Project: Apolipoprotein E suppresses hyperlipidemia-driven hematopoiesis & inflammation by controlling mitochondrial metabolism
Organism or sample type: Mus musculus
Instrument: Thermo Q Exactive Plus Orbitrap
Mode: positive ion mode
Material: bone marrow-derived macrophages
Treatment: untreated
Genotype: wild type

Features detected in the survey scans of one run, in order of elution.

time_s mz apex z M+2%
901 156.1132 5.1e4 - -
901 403.1002 5.0e4 - -
903 657.1229 1.5e5 - -
903 673.0967 1.1e5 - -
906 183.1102 6.7e4 - -
906 354.9254 5.9e4 - -
908 337.8989 5.7e4 - -
911 467.9967 6.1e4 - -
911 163.1076 5.4e4 - -
913 185.9903 5.6e4 - -
915 551.9677 4.8e4 - -
915 64.0177 4.6e4 - -
918 775.2093 1.0e5 - -
918 547.9721 9.1e4 - -
918 631.0807 5.1e4 - -
920 506.9581 4.1e5 1 -
920 484.9753 3.9e5 1 -
920 522.9317 2.0e5 - -
920 523.9710 8.7e4 - -
920 528.9406 8.3e4 - -
920 544.9147 7.2e4 - -
920 563.9485 4.8e4 - -
925 309.1654 3.0e5 - -
927 310.1680 1.2e5 - -
927 262.9821 8.3e4 - -
927 286.2488 5.4e4 - -
929 175.1440 1.2e6 - -
935 278.9557 6.4e4 - -
937 268.9984 4.6e4 - -
939 223.0084 4.8e4 - -
942 83.0577 6.1e4 - -
942 201.9642 5.6e4 - -
949 483.9916 7.2e5 1 -
949 505.9752 1.3e5 - -
949 127.0727 7.2e4 - -
949 521.9479 5.9e4 - -
953 206.1519 3.7e5 2 -
968 523.9980 9.7e5 1 3
968 298.1872 1.6e5 - -
968 545.9798 1.5e5 - -
968 561.9540 8.6e4 - -
968 541.0249 6.7e4 - -
968 310.1872 5.9e4 - -
996 325.1604 6.5e5 1 -
996 347.1425 4.9e4 - -
998 123.0553 9.2e5 - -
1001 627.1996 5.9e4 - -
1015 118.0863 1.2e6 - -
1015 434.8916 5.6e4 - -
1032 83.0631 4.7e4 - -
1043 301.0712 8.5e4 - -
1043 299.1100 7.5e4 - -
1045 296.1159 9.3e4 - -
1045 280.1211 7.7e4 - -
1046 261.0766 8.1e4 - -
1046 345.0975 7.5e4 - -
1046 263.0942 5.3e4 - -
1048 287.0921 9.7e4 - -
1048 294.1547 5.3e4 - -
1050 293.1051 4.9e4 - -
1052 303.0868 1.2e5 - -
1052 263.0558 6.7e4 - -
1052 291.0872 5.9e4 - -
1052 331.0815 5.0e4 - -
1052 332.1133 4.6e4 - -
1053 330.0977 1.8e5 - -
1055 344.1132 8.5e4 - -
1059 827.9202 5.6e5 3 -
1059 709.7891 2.9e5 - -
1059 710.3619 1.6e5 - -
1059 709.6465 1.0e5 1 -
1059 710.5058 9.7e4 - -
1060 828.0869 8.5e5 1 -
1060 828.4205 5.5e5 - -
1060 709.9324 4.1e5 - -
1060 710.0757 3.8e5 - -
1060 827.7532 2.8e5 1 -
1060 710.2187 2.8e5 - -
1060 621.4426 8.0e4 - -
1060 834.2448 6.2e4 3 -
1060 834.7468 6.2e4 - -
1073 830.7529 5.0e4 3 -
1076 830.9204 5.7e4 - -
1076 712.2165 5.0e4 - -
1097 118.0863 1.2e6 - -
1097 74.0965 9.6e5 - -
1104 118.0863 1.2e6 - -
